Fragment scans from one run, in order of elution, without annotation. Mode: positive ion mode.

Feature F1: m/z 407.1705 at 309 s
171.1171=0.17 | 255.1382=0.26 | 283.1327=0.26 | 297.1483=0.33 | 301.1434=0.21 | 315.1591=0.24 | 325.1437=0.36 | 329.1393=0.16 | 343.1181=0.18 | 343.1551=0.49 | 361.1665=0.30 | 371.1501=0.33 | 389.1612=0.52 | 407.1700=1.00

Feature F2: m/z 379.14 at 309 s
241.1224=0.29 | 255.1387=0.26 | 269.1176=0.23 | 269.1538=0.28 | 287.1280=0.31 | 297.1485=0.34 | 315.1226=0.41 | 315.1593=0.51 | 333.1335=0.30 | 333.1707=0.35 | 343.1554=0.47 | 361.1282=0.43 | 361.1671=0.51 | 379.1376=1.00

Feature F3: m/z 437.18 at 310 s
109.0650=0.37 | 267.1380=0.39 | 299.1284=0.38 | 309.1488=0.47 | 313.1435=0.42 | 327.1236=0.37 | 327.1599=0.74 | 337.1435=0.50 | 355.1550=0.79 | 373.1272=0.43 | 373.1665=0.82 | 391.1819=0.39 | 401.1614=0.72 | 419.1772=1.00

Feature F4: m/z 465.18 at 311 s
109.0650=0.67 | 119.0858=0.58 | 255.1385=0.62 | 309.1486=0.58 | 337.1436=0.73 | 355.1548=0.68 | 365.1753=0.61 | 373.1663=0.57 | 383.1453=0.94 | 383.1866=0.67 | 401.1582=0.95 | 429.1525=0.61 | 429.1949=0.70 | 447.1598=1.00

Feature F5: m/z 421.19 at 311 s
157.1014=0.16 | 267.1378=0.16 | 311.1276=0.22 | 311.1642=0.22 | 329.1398=0.16 | 339.1225=0.16 | 339.1602=0.28 | 357.1338=0.24 | 357.1714=0.26 | 375.1419=0.21 | 385.1692=0.24 | 403.1390=0.27 | 403.1851=0.31 | 421.1921=1.00

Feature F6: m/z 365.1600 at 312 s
171.1171=0.28 | 173.0963=0.29 | 213.1276=0.34 | 241.1228=0.38 | 255.1384=0.47 | 259.1329=0.31 | 273.1488=0.45 | 283.1333=0.43 | 287.1281=0.32 | 301.1437=0.81 | 319.1548=0.58 | 329.1388=0.60 | 347.1504=0.84 | 365.1606=1.00

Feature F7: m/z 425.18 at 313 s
189.0918=0.48 | 229.1228=0.45 | 269.1536=0.50 | 283.1323=0.47 | 297.1484=0.64 | 301.1433=0.59 | 315.1594=0.60 | 325.1439=0.60 | 343.1555=1.00 | 361.1665=0.78 | 371.1484=0.66 | 389.1622=0.96 | 407.1759=0.89 | 425.1859=0.85

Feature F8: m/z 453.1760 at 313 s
109.0650=0.44 | 187.1114=0.39 | 229.1237=0.38 | 283.1329=0.54 | 325.1444=0.51 | 343.1548=0.62 | 371.1498=0.93 | 389.1603=1.00 | 399.1395=0.51 | 407.1726=0.48 | 417.1494=0.75 | 435.1628=0.83 | 447.3467=0.47 | 453.1724=0.68

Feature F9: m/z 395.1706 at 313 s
243.1382=0.41 | 267.1375=0.34 | 285.1488=0.47 | 303.1589=0.32 | 313.1432=0.57 | 317.1390=0.33 | 331.1174=0.32 | 331.1545=1.00 | 341.1393=0.34 | 349.1646=0.31 | 359.1496=0.80 | 377.1218=0.32 | 377.1608=0.84 | 395.1703=0.74

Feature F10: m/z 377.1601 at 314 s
211.1122=0.16 | 225.1278=0.14 | 253.1228=0.14 | 267.1385=0.21 | 271.1333=0.18 | 285.1487=0.24 | 295.1329=0.21 | 313.1435=0.41 | 313.1804=0.14 | 331.1550=0.37 | 341.1392=0.26 | 341.1768=0.15 | 359.1504=0.47 | 377.1603=1.00

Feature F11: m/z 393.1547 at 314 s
255.1387=0.19 | 269.1184=0.20 | 283.1331=0.27 | 301.1431=0.27 | 311.1276=0.25 | 311.1642=0.17 | 329.1385=0.40 | 329.1758=0.21 | 347.1503=0.30 | 357.1340=0.27 | 357.1710=0.16 | 375.1451=0.50 | 375.1829=0.23 | 393.1537=1.00

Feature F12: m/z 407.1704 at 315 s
199.1124=0.18 | 209.1338=0.17 | 255.1383=0.18 | 269.1520=0.18 | 283.1333=0.23 | 297.1486=0.34 | 301.1430=0.18 | 315.1599=0.29 | 325.1443=0.33 | 343.1556=0.53 | 361.1665=0.31 | 371.1503=0.40 | 389.1610=0.60 | 407.1707=1.00

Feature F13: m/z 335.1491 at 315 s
145.1015=0.21 | 157.1016=0.28 | 187.1117=0.21 | 215.1077=0.23 | 225.1289=0.22 | 229.1225=0.34 | 243.1384=0.41 | 271.1330=0.52 | 271.1690=0.23 | 289.1436=0.58 | 299.1280=0.32 | 317.1391=0.65 | 317.1761=0.30 | 335.1494=1.00

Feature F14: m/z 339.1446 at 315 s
187.1125=0.44 | 201.1274=0.36 | 215.1075=0.41 | 229.1229=0.61 | 233.1173=0.46 | 247.1331=0.50 | 257.1177=0.50 | 275.1281=1.00 | 293.1379=0.68 | 303.1227=0.57 | 303.1593=0.35 | 321.1337=0.81 | 321.1707=0.39 | 339.1437=0.77

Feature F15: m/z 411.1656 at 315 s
173.0965=0.47 | 241.1228=0.57 | 255.1383=0.61 | 283.1334=0.52 | 287.1278=0.52 | 301.1433=0.68 | 311.1275=0.47 | 319.1543=0.48 | 329.1384=1.00 | 347.1500=0.96 | 365.1611=0.59 | 375.1445=0.90 | 393.1532=0.83 | 411.1604=0.65

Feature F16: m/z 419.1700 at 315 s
93.0701=0.08 | 267.1379=0.09 | 281.1533=0.09 | 295.1329=0.09 | 309.1483=0.10 | 327.1599=0.13 | 337.1436=0.13 | 337.1814=0.08 | 355.1549=0.22 | 357.1685=0.09 | 373.1657=0.18 | 383.1491=0.14 | 401.1602=0.29 | 419.1711=1.00

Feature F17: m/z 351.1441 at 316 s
157.1015=0.19 | 171.1172=0.24 | 213.1278=0.21 | 241.1229=0.27 | 245.1178=0.25 | 259.1331=0.29 | 287.1281=0.47 | 287.1645=0.32 | 305.1387=0.33 | 315.1227=0.33 | 315.1594=0.29 | 333.1337=0.44 | 333.1710=0.28 | 351.1436=1.00

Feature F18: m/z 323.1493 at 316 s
159.1172=0.44 | 171.1169=0.41 | 173.1327=0.40 | 203.1069=0.36 | 213.1281=0.46 | 217.1232=0.52 | 231.1382=0.58 | 241.1228=0.41 | 245.1181=0.39 | 259.1332=0.95 | 277.1437=0.75 | 287.1280=0.59 | 305.1390=0.93 | 323.1491=1.00

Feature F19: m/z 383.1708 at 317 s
187.1124=0.39 | 191.1069=0.37 | 231.1380=0.43 | 245.1176=0.37 | 255.1380=0.48 | 259.1330=0.49 | 273.1486=0.64 | 283.1328=0.45 | 301.1432=0.89 | 319.1178=0.43 | 319.1544=1.00 | 329.1387=0.53 | 347.1501=0.93 | 365.1613=0.89

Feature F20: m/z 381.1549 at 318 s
229.1227=0.46 | 243.1387=0.44 | 257.1171=0.39 | 271.1330=0.68 | 289.1437=0.53 | 299.1276=0.64 | 299.1638=0.45 | 317.1388=1.00 | 317.1751=0.41 | 335.1492=0.64 | 345.1338=0.73 | 345.1717=0.44 | 363.1446=0.94 | 381.1522=0.86

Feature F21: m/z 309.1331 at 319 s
133.1012=0.33 | 159.1172=0.37 | 171.1173=0.43 | 173.1330=0.44 | 175.1120=0.42 | 199.1121=0.44 | 203.1069=0.52 | 217.1228=0.78 | 245.1175=0.89 | 249.1124=0.43 | 263.1281=0.66 | 273.1125=0.49 | 291.1233=0.75 | 309.1328=1.00

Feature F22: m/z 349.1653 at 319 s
171.1172=0.27 | 239.1439=0.26 | 243.1386=0.35 | 257.1171=0.32 | 257.1540=0.37 | 267.1381=0.28 | 285.1123=0.32 | 285.1488=0.71 | 303.1230=0.29 | 303.1593=0.50 | 313.1435=0.46 | 331.1176=0.31 | 331.1551=0.70 | 349.1660=1.00

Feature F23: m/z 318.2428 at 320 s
95.0858=0.03 | 159.1170=0.03 | 161.1327=0.04 | 173.1329=0.04 | 201.1647=0.03 | 221.1538=0.05 | 229.1959=0.07 | 241.1953=0.02 | 271.2051=0.02 | 289.2162=0.12 | 300.1256=0.03 | 300.1615=0.03 | 301.2167=0.02 | 318.2431=1.00

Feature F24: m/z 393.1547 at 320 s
241.1227=0.20 | 255.1379=0.20 | 283.1325=0.26 | 301.1432=0.28 | 311.1271=0.25 | 311.1640=0.22 | 329.1382=0.41 | 329.1750=0.22 | 347.1502=0.35 | 357.1334=0.26 | 357.1716=0.21 | 375.1445=0.48 | 375.1827=0.25 | 393.1534=1.00

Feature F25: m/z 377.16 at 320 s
225.1281=0.15 | 239.1438=0.13 | 253.1229=0.13 | 267.1379=0.23 | 269.1536=0.12 | 271.1331=0.19 | 285.1488=0.27 | 295.1330=0.16 | 313.1435=0.36 | 331.1548=0.31 | 341.1388=0.25 | 359.1499=0.47 | 359.1877=0.13 | 377.1601=1.00

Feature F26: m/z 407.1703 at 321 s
237.1278=0.17 | 241.1234=0.19 | 255.1382=0.25 | 269.1512=0.19 | 283.1325=0.20 | 297.1483=0.30 | 301.1429=0.20 | 315.1594=0.23 | 325.1432=0.34 | 343.1548=0.48 | 361.1646=0.24 | 371.1499=0.30 | 389.1596=0.49 | 407.1696=1.00

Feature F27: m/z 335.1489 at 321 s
171.1173=0.21 | 187.1119=0.21 | 211.1119=0.21 | 215.1074=0.23 | 225.1281=0.24 | 229.1224=0.38 | 243.1381=0.42 | 271.1328=0.53 | 275.1284=0.24 | 289.1438=0.48 | 299.1277=0.31 | 317.1390=0.68 | 317.1759=0.27 | 335.1486=1.00

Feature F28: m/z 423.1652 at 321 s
271.1334=0.23 | 285.1482=0.24 | 299.1276=0.23 | 313.1425=0.33 | 317.1389=0.27 | 331.1546=0.26 | 341.1386=0.45 | 341.1760=0.32 | 359.1496=0.67 | 377.1590=0.33 | 387.1392=0.39 | 387.1877=0.36 | 405.1493=0.58 | 423.1606=1.00

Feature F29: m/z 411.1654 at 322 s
127.0390=0.52 | 177.0048=0.97 | 187.1122=0.44 | 241.1228=0.42 | 283.1328=0.55 | 287.1275=0.46 | 301.1436=0.58 | 311.1277=0.46 | 329.1384=0.79 | 347.1499=1.00 | 365.1611=0.44 | 375.1421=0.84 | 393.0494=0.48 | 393.1516=0.72

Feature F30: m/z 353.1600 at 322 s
159.1173=0.34 | 161.0963=0.35 | 201.1277=0.35 | 229.1224=0.45 | 243.1383=0.59 | 247.1326=0.37 | 261.1489=0.38 | 271.1329=0.64 | 275.1279=0.38 | 289.1435=1.00 | 307.1538=0.49 | 317.1388=0.75 | 335.1493=0.86 | 353.1605=0.83

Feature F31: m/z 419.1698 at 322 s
145.1014=0.10 | 157.1019=0.11 | 171.1171=0.10 | 309.1481=0.17 | 327.1600=0.12 | 337.1433=0.10 | 355.1546=0.27 | 373.1670=0.13 | 383.1465=0.16 | 383.1877=0.10 | 401.1084=0.12 | 401.1585=0.35 | 401.3132=0.10 | 419.1698=1.00

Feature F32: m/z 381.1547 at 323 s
215.1070=0.35 | 229.1222=0.39 | 243.1380=0.40 | 257.1172=0.40 | 271.1330=0.58 | 289.1438=0.37 | 299.1275=0.73 | 317.1387=0.95 | 335.1494=0.53 | 345.1336=0.64 | 345.1711=0.56 | 363.1441=0.94 | 363.1828=0.42 | 381.1533=1.00

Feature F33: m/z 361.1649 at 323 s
157.1016=0.16 | 209.1329=0.13 | 227.1077=0.14 | 227.1446=0.13 | 241.1227=0.13 | 255.1377=0.18 | 269.1198=0.13 | 269.1534=0.21 | 297.1482=0.30 | 315.1231=0.12 | 315.1587=0.29 | 325.1437=0.21 | 343.1550=0.39 | 361.1654=1.00

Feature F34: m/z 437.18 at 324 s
107.0858=0.33 | 157.1017=0.40 | 295.1321=0.36 | 309.1483=0.45 | 313.1433=0.55 | 327.1592=0.64 | 337.1436=0.43 | 345.1717=0.34 | 355.1546=0.77 | 373.1658=0.88 | 383.1478=0.47 | 391.1799=0.42 | 401.1582=0.81 | 419.1715=1.00

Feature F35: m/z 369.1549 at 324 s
203.1067=0.39 | 217.1225=0.46 | 231.1384=0.43 | 241.1227=0.39 | 245.1171=0.56 | 259.1328=0.72 | 277.1433=0.36 | 287.1277=0.85 | 291.1231=0.36 | 305.1381=1.00 | 323.1498=0.37 | 333.1331=0.78 | 333.1700=0.39 | 351.1429=0.80

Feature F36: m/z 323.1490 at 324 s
171.1168=0.46 | 203.1069=0.35 | 213.1276=0.42 | 217.1225=0.58 | 231.1381=0.57 | 241.1225=0.39 | 259.1329=0.76 | 263.1284=0.33 | 277.1438=0.71 | 287.1279=0.64 | 287.1640=0.38 | 305.1382=0.81 | 305.1748=0.50 | 323.1493=1.00

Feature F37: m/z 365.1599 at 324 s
171.1170=0.31 | 173.0963=0.27 | 213.1277=0.33 | 241.1226=0.30 | 255.1382=0.42 | 259.1329=0.28 | 273.1486=0.37 | 283.1326=0.48 | 301.1430=0.80 | 319.1542=0.53 | 329.1382=0.63 | 329.1750=0.27 | 347.1499=0.89 | 365.1599=1.00

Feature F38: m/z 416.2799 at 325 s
138.1279=0.04 | 162.1280=0.03 | 177.1513=0.04 | 178.1593=0.03 | 188.1437=0.03 | 190.1593=0.18 | 274.2166=0.18 | 317.1410=0.03 | 335.1472=0.03 | 363.1422=0.03 | 380.2602=0.04 | 381.1549=0.03 | 398.2702=0.33 | 416.2837=1.00

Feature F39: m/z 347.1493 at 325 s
157.1017=0.17 | 159.1170=0.17 | 213.1276=0.12 | 227.1434=0.14 | 239.1432=0.12 | 241.1225=0.15 | 255.1385=0.24 | 273.1487=0.12 | 283.1329=0.22 | 283.1690=0.13 | 301.1434=0.44 | 329.1392=0.36 | 329.1762=0.18 | 347.1493=1.00

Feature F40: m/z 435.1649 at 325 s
283.1313=0.12 | 297.1467=0.15 | 311.1619=0.14 | 325.1410=0.14 | 343.1525=0.12 | 353.1432=0.16 | 353.1731=0.18 | 371.1452=0.19 | 371.1900=0.14 | 389.1575=0.15 | 399.1876=0.17 | 417.1467=0.31 | 417.1940=0.12 | 435.1604=1.00

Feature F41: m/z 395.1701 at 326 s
173.0964=0.31 | 229.1228=0.30 | 243.1383=0.37 | 267.1379=0.43 | 271.1328=0.43 | 285.1485=0.62 | 303.1594=0.32 | 313.1432=0.81 | 331.1544=0.98 | 341.1385=0.38 | 349.1654=0.47 | 359.1495=0.72 | 377.1605=0.87 | 395.1708=1.00

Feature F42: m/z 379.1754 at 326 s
255.1379=0.30 | 269.1174=0.30 | 269.1534=0.30 | 287.1279=0.31 | 297.1481=0.46 | 301.1439=0.28 | 315.1221=0.41 | 315.1588=0.71 | 333.1328=0.37 | 333.1704=0.43 | 343.1547=0.56 | 361.1274=0.48 | 361.1656=0.67 | 379.1755=1.00

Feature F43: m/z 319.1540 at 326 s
157.1014=0.18 | 159.1170=0.15 | 171.1171=0.25 | 185.1329=0.21 | 213.1273=0.24 | 227.1432=0.25 | 231.1376=0.16 | 255.1379=0.33 | 259.1339=0.18 | 273.1489=0.39 | 283.1327=0.23 | 301.1090=0.14 | 301.1436=0.49 | 319.1547=1.00

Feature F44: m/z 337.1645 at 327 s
213.1277=0.31 | 217.1227=0.37 | 231.1384=0.49 | 245.1173=0.33 | 245.1539=0.34 | 255.1382=0.46 | 273.1125=0.38 | 273.1487=0.67 | 291.1227=0.35 | 291.1590=0.42 | 301.1433=0.54 | 319.1174=0.33 | 319.1545=0.77 | 337.1647=1.00

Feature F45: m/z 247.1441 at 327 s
131.0857=0.05 | 159.1171=0.16 | 161.0834=0.06 | 174.0915=0.09 | 174.1279=0.05 | 176.1072=0.71 | 187.1122=0.13 | 187.1482=0.06 | 188.1072=0.07 | 201.1264=0.04 | 202.1228=1.00 | 204.1386=0.05 | 230.1178=0.49 | 247.1452=0.59

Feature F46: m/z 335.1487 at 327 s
145.1014=0.25 | 159.1174=0.25 | 185.1324=0.21 | 215.1074=0.21 | 225.1284=0.22 | 229.1223=0.30 | 243.1380=0.46 | 271.1331=0.60 | 289.1436=0.50 | 299.1279=0.37 | 299.1641=0.23 | 317.1390=0.61 | 317.1755=0.29 | 335.1490=1.00

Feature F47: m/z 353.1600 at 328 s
171.1171=0.34 | 187.1120=0.35 | 201.1279=0.38 | 229.1230=0.45 | 243.1381=0.66 | 247.1332=0.37 | 261.1477=0.36 | 271.1328=0.70 | 275.1275=0.41 | 289.1434=1.00 | 307.1538=0.45 | 317.1382=0.77 | 335.1488=1.00 | 353.1599=0.89

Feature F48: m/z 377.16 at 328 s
225.1280=0.14 | 239.1433=0.14 | 243.1382=0.14 | 253.1227=0.15 | 267.1384=0.20 | 271.1331=0.17 | 285.1485=0.21 | 295.1327=0.18 | 313.1432=0.39 | 331.1543=0.29 | 341.1391=0.24 | 359.1497=0.39 | 359.1880=0.16 | 377.1590=1.00

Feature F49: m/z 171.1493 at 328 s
83.0857=0.11 | 89.0711=0.71 | 171.1494=1.00

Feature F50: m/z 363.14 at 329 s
185.1330=0.20 | 253.1590=0.19 | 257.1178=0.18 | 257.1537=0.20 | 271.1331=0.21 | 281.1537=0.24 | 299.1277=0.29 | 299.1641=0.40 | 317.1385=0.29 | 317.1752=0.32 | 327.1595=0.28 | 345.1333=0.35 | 345.1713=0.36 | 363.1430=1.00

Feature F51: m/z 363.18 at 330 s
183.1171=0.34 | 229.1224=0.32 | 257.1538=0.35 | 271.1331=0.39 | 271.1695=0.35 | 281.1535=0.38 | 299.1276=0.55 | 299.1639=0.65 | 317.1382=0.50 | 317.1753=0.54 | 327.1595=0.46 | 345.1339=0.60 | 345.1710=0.57 | 363.1830=1.00

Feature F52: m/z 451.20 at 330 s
107.0854=0.56 | 109.0648=0.62 | 281.1537=0.53 | 309.1480=0.55 | 351.1599=0.60 | 369.1707=0.93 | 387.1368=0.56 | 387.1857=0.90 | 397.1667=0.52 | 415.1367=0.53 | 415.1813=0.79 | 433.1451=0.63 | 433.1947=1.00 | 447.3476=0.67

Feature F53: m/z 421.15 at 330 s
173.0968=0.20 | 269.1177=0.21 | 283.1326=0.21 | 297.1485=0.26 | 311.1644=0.29 | 329.1748=0.22 | 339.1598=0.36 | 357.1705=0.54 | 367.1559=0.20 | 375.1844=0.27 | 385.1662=0.42 | 403.1378=0.30 | 403.1805=0.50 | 421.1457=1.00

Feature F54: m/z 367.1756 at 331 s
229.1221=0.51 | 243.1382=0.52 | 257.1170=0.50 | 257.1539=0.58 | 275.1281=0.47 | 285.1486=0.84 | 303.1226=0.82 | 303.1590=1.00 | 313.1433=0.45 | 321.1338=0.51 | 331.1544=0.89 | 349.1282=0.71 | 349.1659=0.90 | 367.1768=0.58

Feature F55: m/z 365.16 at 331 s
157.1012=0.27 | 171.1169=0.28 | 241.1228=0.31 | 255.1381=0.40 | 259.1325=0.29 | 273.1486=0.39 | 283.1331=0.45 | 301.1433=0.76 | 319.1548=0.49 | 329.1386=0.49 | 329.1754=0.26 | 347.1499=0.81 | 347.2337=0.35 | 365.1593=1.00

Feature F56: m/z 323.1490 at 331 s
159.1172=0.36 | 171.1171=0.38 | 203.1063=0.33 | 213.1278=0.33 | 217.1229=0.50 | 231.1386=0.49 | 241.1224=0.32 | 259.1331=0.77 | 277.1438=0.57 | 287.1277=0.54 | 287.1643=0.38 | 305.1385=0.81 | 305.1749=0.37 | 323.1489=1.00

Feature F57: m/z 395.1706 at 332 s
229.1226=0.36 | 243.1375=0.35 | 267.1384=0.40 | 271.1333=0.37 | 285.1484=0.61 | 289.1433=0.35 | 303.1593=0.43 | 313.1432=0.76 | 331.1543=0.95 | 341.1387=0.39 | 349.1664=0.50 | 359.1496=0.77 | 377.1597=0.95 | 395.1697=1.00

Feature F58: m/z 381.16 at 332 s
229.1227=0.57 | 243.1389=0.44 | 257.1169=0.48 | 271.1330=0.74 | 289.1434=0.60 | 299.1277=0.80 | 299.1640=0.56 | 317.1389=0.90 | 317.1746=0.43 | 335.1493=0.63 | 345.1332=0.74 | 345.1712=0.69 | 363.1443=1.00 | 363.2646=0.47

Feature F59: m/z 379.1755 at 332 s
171.1168=0.29 | 241.1231=0.29 | 255.1384=0.39 | 269.1537=0.46 | 287.1280=0.30 | 297.1483=0.49 | 315.1226=0.40 | 315.1589=0.66 | 333.1335=0.33 | 333.1703=0.41 | 343.1552=0.58 | 361.1272=0.44 | 361.1661=0.83 | 379.1759=1.00

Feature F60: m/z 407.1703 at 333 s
145.1014=0.17 | 255.1376=0.18 | 283.1330=0.20 | 297.1483=0.25 | 301.1431=0.17 | 315.1591=0.27 | 325.1434=0.28 | 343.1546=0.40 | 353.1379=0.16 | 361.1656=0.31 | 371.1493=0.30 | 371.1873=0.22 | 389.1590=0.47 | 407.1693=1.00

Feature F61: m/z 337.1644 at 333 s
159.1172=0.29 | 171.1167=0.29 | 185.1327=0.27 | 231.1382=0.35 | 245.1176=0.26 | 245.1537=0.34 | 255.1377=0.31 | 273.1485=0.63 | 291.1228=0.37 | 291.1592=0.51 | 301.1433=0.52 | 319.1176=0.43 | 319.1545=1.00 | 337.1648=0.81

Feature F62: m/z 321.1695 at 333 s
119.0858=0.29 | 121.1013=0.44 | 159.1174=0.28 | 187.1119=0.30 | 215.1433=0.37 | 229.1227=0.31 | 257.1175=0.32 | 257.1539=0.82 | 275.1284=0.36 | 275.1642=0.42 | 285.1488=0.49 | 303.1238=0.40 | 303.1592=1.00 | 321.1709=0.56

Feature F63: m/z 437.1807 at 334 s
109.0648=0.20 | 133.1011=0.17 | 135.0805=0.18 | 147.0804=0.18 | 189.0909=0.18 | 299.1275=0.18 | 309.1477=0.19 | 327.1586=0.30 | 355.1544=0.43 | 373.1651=0.43 | 391.1776=0.19 | 401.1599=0.38 | 419.1701=0.43 | 437.1833=1.00

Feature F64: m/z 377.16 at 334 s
157.1012=0.14 | 225.1279=0.16 | 253.1224=0.13 | 267.1379=0.17 | 285.1487=0.21 | 295.1324=0.16 | 313.1432=0.37 | 313.1802=0.17 | 317.1381=0.13 | 331.1544=0.30 | 341.1389=0.22 | 341.1761=0.15 | 359.1497=0.38 | 377.1593=1.00

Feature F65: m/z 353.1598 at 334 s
187.1120=0.32 | 201.1276=0.32 | 229.1225=0.52 | 243.1385=0.62 | 245.1543=0.31 | 247.1323=0.30 | 261.1480=0.38 | 271.1329=0.63 | 289.1436=1.00 | 307.1542=0.52 | 317.1385=0.76 | 317.1747=0.29 | 335.1491=0.84 | 353.1600=0.71

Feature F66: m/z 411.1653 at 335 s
123.0805=0.40 | 145.1010=0.40 | 283.1328=0.43 | 287.1275=0.41 | 301.1436=0.51 | 319.1545=0.45 | 329.1382=0.85 | 329.1748=0.55 | 347.1498=1.00 | 365.1612=0.56 | 375.1402=0.61 | 393.1498=0.72 | 393.1933=0.42 | 411.1643=0.47

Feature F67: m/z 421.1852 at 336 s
293.1538=0.18 | 297.1481=0.21 | 311.1277=0.18 | 311.1634=0.21 | 329.1417=0.19 | 339.1599=0.32 | 357.1331=0.19 | 357.1706=0.44 | 367.1546=0.21 | 375.1405=0.20 | 385.1652=0.38 | 403.1361=0.20 | 403.1792=0.45 | 421.1883=1.00

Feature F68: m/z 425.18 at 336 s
173.0963=0.48 | 187.1124=0.49 | 255.1385=0.60 | 297.1479=0.61 | 301.1432=0.61 | 315.1596=0.54 | 325.1436=0.65 | 343.1546=0.88 | 361.1270=0.48 | 361.1654=0.80 | 371.1503=0.66 | 389.1604=1.00 | 407.1730=0.73 | 425.1827=0.69

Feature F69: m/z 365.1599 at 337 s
213.1275=0.29 | 241.1228=0.33 | 255.1381=0.47 | 257.1537=0.31 | 259.1328=0.33 | 273.1486=0.42 | 283.1327=0.52 | 287.1276=0.29 | 301.1430=1.00 | 311.1274=0.28 | 319.1540=0.62 | 329.1382=0.57 | 347.1497=0.91 | 365.1600=0.97

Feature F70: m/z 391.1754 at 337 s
149.0236=1.00 | 225.1275=0.11 | 281.1530=0.15 | 285.1480=0.15 | 299.1279=0.11 | 299.1639=0.13 | 309.1484=0.15 | 327.1593=0.24 | 345.1329=0.12 | 345.1710=0.25 | 355.1543=0.20 | 373.1265=0.15 | 373.1656=0.35 | 391.1753=0.79

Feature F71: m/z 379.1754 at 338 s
171.1169=0.30 | 255.1383=0.35 | 269.1537=0.42 | 287.1641=0.34 | 297.1483=0.48 | 301.1431=0.31 | 315.1222=0.38 | 315.1588=0.80 | 333.1327=0.32 | 333.1703=0.34 | 343.1549=0.48 | 361.1272=0.38 | 361.1657=0.74 | 379.1753=1.00

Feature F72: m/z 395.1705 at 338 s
229.1221=0.31 | 243.1384=0.37 | 267.1376=0.34 | 271.1332=0.38 | 285.1483=0.56 | 289.1433=0.32 | 303.1585=0.38 | 313.1431=0.68 | 331.1542=1.00 | 341.1386=0.33 | 349.1657=0.39 | 359.1496=0.71 | 377.1599=0.97 | 395.1710=0.96

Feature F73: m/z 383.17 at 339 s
173.0963=0.34 | 185.1330=0.40 | 231.1376=0.34 | 241.1230=0.42 | 255.1379=0.45 | 259.1324=0.40 | 273.1484=0.56 | 283.1325=0.37 | 287.1275=0.35 | 301.1429=1.00 | 319.1539=0.79 | 329.1381=0.47 | 347.1489=0.75 | 365.1605=0.86

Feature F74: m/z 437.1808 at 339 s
109.0648=0.18 | 187.1117=0.19 | 281.1535=0.20 | 299.1643=0.21 | 309.1483=0.21 | 313.1430=0.23 | 327.1592=0.32 | 355.1547=0.39 | 373.1652=0.45 | 383.1478=0.20 | 391.1765=0.28 | 401.1568=0.33 | 419.1703=0.49 | 437.1836=1.00

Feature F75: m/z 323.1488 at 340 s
145.1013=0.31 | 173.1325=0.34 | 199.1120=0.31 | 213.1279=0.35 | 217.1229=0.48 | 231.1384=0.53 | 241.1227=0.35 | 259.1330=0.79 | 277.1436=0.62 | 287.1277=0.51 | 287.1638=0.33 | 305.1382=0.95 | 305.1746=0.43 | 323.1485=1.00

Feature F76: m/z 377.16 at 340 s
157.1015=0.12 | 225.1278=0.15 | 267.1382=0.19 | 269.1538=0.14 | 271.1329=0.17 | 285.1482=0.21 | 295.1318=0.15 | 313.1430=0.36 | 313.1798=0.15 | 331.1541=0.27 | 341.1384=0.20 | 359.1490=0.44 | 359.1868=0.20 | 377.1587=1.00

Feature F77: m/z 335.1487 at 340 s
145.1013=0.20 | 171.1170=0.20 | 211.1124=0.20 | 225.1275=0.21 | 229.1229=0.26 | 243.1379=0.37 | 271.1328=0.45 | 271.1689=0.22 | 289.1436=0.43 | 299.1276=0.26 | 299.1639=0.19 | 317.1385=0.45 | 317.1754=0.26 | 335.1483=1.00

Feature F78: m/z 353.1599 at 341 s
187.1126=0.33 | 215.1073=0.32 | 229.1225=0.41 | 243.1381=0.61 | 247.1326=0.36 | 261.1481=0.37 | 271.1328=0.59 | 275.1281=0.41 | 289.1435=0.91 | 293.1388=0.32 | 307.1541=0.49 | 317.1384=0.77 | 335.1487=1.00 | 353.1597=0.74

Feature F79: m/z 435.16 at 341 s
107.0857=0.14 | 157.1010=0.14 | 297.1479=0.17 | 325.1423=0.16 | 343.1538=0.14 | 353.1758=0.23 | 371.1473=0.23 | 371.1836=0.18 | 389.1531=0.16 | 399.1427=0.19 | 399.1879=0.19 | 417.1532=0.28 | 417.1998=0.31 | 435.1581=1.00

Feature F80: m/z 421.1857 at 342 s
187.1118=0.13 | 283.1688=0.13 | 297.1483=0.19 | 311.1640=0.22 | 315.1586=0.14 | 329.1744=0.13 | 339.1594=0.21 | 357.1329=0.14 | 357.1704=0.33 | 375.1843=0.17 | 385.1637=0.27 | 403.1363=0.13 | 403.1779=0.32 | 421.1881=1.00

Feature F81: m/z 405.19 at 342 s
267.1387=0.29 | 295.1324=0.29 | 299.1278=0.31 | 313.1433=0.30 | 323.1581=0.25 | 341.1385=0.34 | 341.1751=0.46 | 359.1468=0.41 | 359.1874=0.34 | 369.1323=0.27 | 369.1716=0.40 | 387.1383=0.57 | 387.1862=0.49 | 405.1931=1.00

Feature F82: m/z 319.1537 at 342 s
145.1012=0.22 | 157.1012=0.22 | 171.1171=0.24 | 185.1323=0.21 | 213.1275=0.24 | 227.1432=0.28 | 241.1223=0.25 | 255.1381=0.43 | 259.1324=0.23 | 273.1487=0.53 | 283.1326=0.24 | 301.1435=0.54 | 301.1801=0.20 | 319.1543=1.00

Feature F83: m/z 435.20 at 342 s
107.0857=0.56 | 183.1167=0.48 | 297.1480=0.54 | 311.1637=0.62 | 325.1462=0.51 | 325.1781=0.51 | 343.1542=0.56 | 353.1758=0.78 | 371.1455=0.80 | 371.1892=0.74 | 399.1428=0.57 | 399.1878=0.81 | 417.1542=1.00 | 417.2028=0.87

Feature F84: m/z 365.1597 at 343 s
171.1167=0.34 | 213.1274=0.31 | 241.1225=0.34 | 255.1379=0.52 | 273.1486=0.49 | 283.1327=0.47 | 301.1431=0.80 | 301.1796=0.33 | 319.1542=0.65 | 329.1382=0.59 | 329.1751=0.34 | 347.1494=0.84 | 347.1867=0.33 | 365.1600=1.00

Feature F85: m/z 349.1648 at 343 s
157.1015=0.27 | 229.1224=0.31 | 239.1433=0.26 | 243.1379=0.38 | 257.1536=0.43 | 267.1381=0.28 | 285.1483=0.61 | 303.1228=0.28 | 303.1589=0.56 | 313.0791=0.38 | 313.1430=0.45 | 331.1169=0.29 | 331.1543=0.83 | 349.1650=1.00

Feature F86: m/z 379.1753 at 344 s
171.1171=0.29 | 227.1436=0.31 | 241.1223=0.33 | 255.1379=0.34 | 269.1175=0.29 | 269.1535=0.53 | 287.1641=0.33 | 297.1482=0.62 | 315.1588=0.76 | 333.1702=0.41 | 343.1546=0.64 | 361.1277=0.35 | 361.1655=0.86 | 379.1756=1.00

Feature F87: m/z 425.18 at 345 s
107.0857=0.37 | 109.0651=0.39 | 161.0966=0.36 | 187.1123=0.41 | 255.1389=0.39 | 297.1479=0.43 | 301.1429=0.49 | 315.1585=0.48 | 343.1545=1.00 | 361.1651=0.64 | 371.1473=0.40 | 379.1789=0.41 | 389.1580=0.58 | 407.1687=0.65

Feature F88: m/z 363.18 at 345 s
171.1172=0.29 | 211.1120=0.31 | 243.1385=0.29 | 257.1175=0.28 | 271.1329=0.34 | 281.1536=0.30 | 299.1276=0.46 | 299.1640=0.58 | 317.1383=0.51 | 317.1754=0.36 | 327.1596=0.53 | 345.1332=0.49 | 345.1704=0.77 | 363.1812=1.00

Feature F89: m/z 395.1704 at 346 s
107.0857=0.42 | 109.0648=0.44 | 135.0806=0.47 | 273.1487=0.59 | 287.1280=0.41 | 287.1635=0.50 | 315.1227=0.47 | 315.1586=0.85 | 319.1546=0.47 | 333.1328=0.53 | 333.1703=0.83 | 343.1543=0.62 | 361.1652=1.00 | 379.1795=0.78

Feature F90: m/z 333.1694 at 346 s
157.1017=0.29 | 171.1172=0.28 | 199.1117=0.23 | 227.1431=0.27 | 241.1217=0.26 | 269.1181=0.25 | 269.1536=0.47 | 273.1491=0.20 | 287.1277=0.32 | 287.1642=0.45 | 297.1480=0.28 | 315.1219=0.31 | 315.1593=0.62 | 333.1703=1.00

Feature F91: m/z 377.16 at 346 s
225.1279=0.15 | 253.1232=0.15 | 267.1380=0.16 | 271.1331=0.14 | 285.1484=0.20 | 295.1322=0.16 | 313.1432=0.37 | 313.1797=0.15 | 331.1542=0.26 | 341.1391=0.21 | 341.1759=0.14 | 359.1492=0.38 | 359.1873=0.17 | 377.1588=1.00

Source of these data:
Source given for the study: environmental samples
Acquired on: Q Exactive
Material: seawater dissolved organic matter
Method: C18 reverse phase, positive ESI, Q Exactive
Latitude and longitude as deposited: 34.85 N, 121.49 W
Extract: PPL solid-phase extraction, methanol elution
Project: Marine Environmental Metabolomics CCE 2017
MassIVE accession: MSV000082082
